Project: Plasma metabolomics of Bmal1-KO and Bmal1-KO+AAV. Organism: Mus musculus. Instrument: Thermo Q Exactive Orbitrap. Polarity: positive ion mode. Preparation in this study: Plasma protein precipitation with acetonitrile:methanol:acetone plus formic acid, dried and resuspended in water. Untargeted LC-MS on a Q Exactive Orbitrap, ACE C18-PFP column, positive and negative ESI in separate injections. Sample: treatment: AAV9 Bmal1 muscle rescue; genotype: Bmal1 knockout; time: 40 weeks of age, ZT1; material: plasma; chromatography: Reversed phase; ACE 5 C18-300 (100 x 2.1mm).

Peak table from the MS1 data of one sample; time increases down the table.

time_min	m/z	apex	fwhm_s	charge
0.06	147.952	6.5e5	1	-
0.06	116.972	5.0e5	1	-
0.06	100.957	3.3e5	1	-
0.06	116.962	1.8e5	1	-
0.06	158.972	1.1e6	1	-
0.06	188.978	1.0e6	1	-
0.06	405.749	9.8e5	1	-
0.06	429.371	9.8e5	1	-
0.06	430.378	9.7e5	1	1
0.06	91.009	9.2e5	1	-
0.06	102.509	9.2e5	1	-
0.06	157.973	8.8e5	1	-
0.06	506.360	8.6e5	1	1
0.06	359.165	8.3e5	1	-
0.06	132.531	8.2e5	1	-
0.06	305.898	8.2e5	1	-
0.06	147.976	8.0e5	1	-
0.06	145.971	7.6e5	1	-
0.06	810.599	7.6e5	1	1
0.06	226.179	7.3e5	1	-
0.06	226.011	7.1e5	1	-
0.06	118.028	7.0e5	1	-
0.06	99.969	6.6e5	1	-
0.06	173.957	6.5e5	1	-
0.06	361.166	6.0e5	1	-
0.06	130.533	5.8e5	1	-
0.06	113.518	5.3e5	1	-
0.06	88.076	5.2e5	1	-
0.06	185.982	5.2e5	1	-
0.06	107.518	5.0e5	1	-
0.06	163.965	4.9e5	1	-
0.06	244.190	4.5e5	1	-
0.06	91.006	4.5e5	1	-
0.06	135.969	4.2e5	1	-
0.06	119.025	4.0e5	1	-
0.06	504.343	3.6e5	1	-
0.06	339.161	3.5e5	1	-
0.06	201.990	3.1e5	1	-
0.06	133.974	2.9e5	1	-
0.06	165.991	2.4e5	1	-
0.06	160.964	2.3e5	1	-
0.06	177.980	1.5e5	1	-
0.06	108.015	1.3e5	1	-
0.06	224.011	9.1e5	1	-
0.06	418.248	9.1e5	1	-
0.06	101.071	5.1e5	1	-
0.06	808.581	4.7e5	1	1
0.06	250.177	4.0e5	1	-
0.06	780.551	3.9e5	1	1
0.06	125.071	3.0e5	1	-
0.06	205.017	2.2e5	1	-
0.06	228.007	2.2e5	1	-
0.06	116.529	2.1e5	1	-
0.06	806.564	1.3e5	1	-
0.07	74.061	3.9e5	11	-
0.07	123.092	3.0e5	1	-
0.07	86.060	2.5e5	1	-
0.07	94.065	2.4e5	1	-
0.07	115.086	2.2e5	1	-
0.07	97.076	1.7e5	1	-
0.07	82.538	1.0e6	7	-
0.07	94.045	8.8e5	2	-
0.07	167.012	4.2e5	3	-
0.07	102.091	3.7e5	9	-
0.07	162.998	2.8e5	6	-
0.07	307.095	2.1e5	1	-
0.07	496.338	7.2e5	1	-
0.07	520.339	4.6e5	1	-
0.07	147.970	3.6e5	1	-
0.07	346.008	2.6e5	1	-
0.07	282.909	2.2e5	1	-
0.07	524.369	2.2e5	1	-
0.07	276.896	1.8e5	1	-
0.07	241.883	1.7e5	2	-
0.08	169.997	4.9e5	1	-
0.08	128.971	4.8e5	2	-
0.08	169.977	4.3e5	3	-
0.08	165.982	3.5e5	3	-
0.08	208.943	2.1e5	2	-
0.08	149.956	2.0e5	2	-
0.08	178.990	1.9e5	4	-
0.08	197.992	1.5e5	2	-
0.08	249.969	1.3e5	2	-
0.08	128.951	9.4e5	22	-
0.08	172.977	7.1e5	3	-
0.08	156.966	5.7e5	3	-
0.08	125.964	1.8e5	4	-
0.08	126.972	1.2e5	8	-
0.08	176.971	7.8e5	31	-
0.08	226.954	1.3e5	3	-
0.09	144.065	1.7e5	9	-
0.09	104.071	1.2e5	7	-
0.11	145.049	2.0e5	25	-
0.11	84.045	1.3e5	16	-
0.11	83.536	1.4e5	6	-
0.15	115.075	9.0e5	30	-
0.15	143.106	6.3e5	33	1
0.15	120.024	6.3e5	29	-
0.15	127.112	5.2e5	36	-
0.15	113.060	3.9e5	33	1
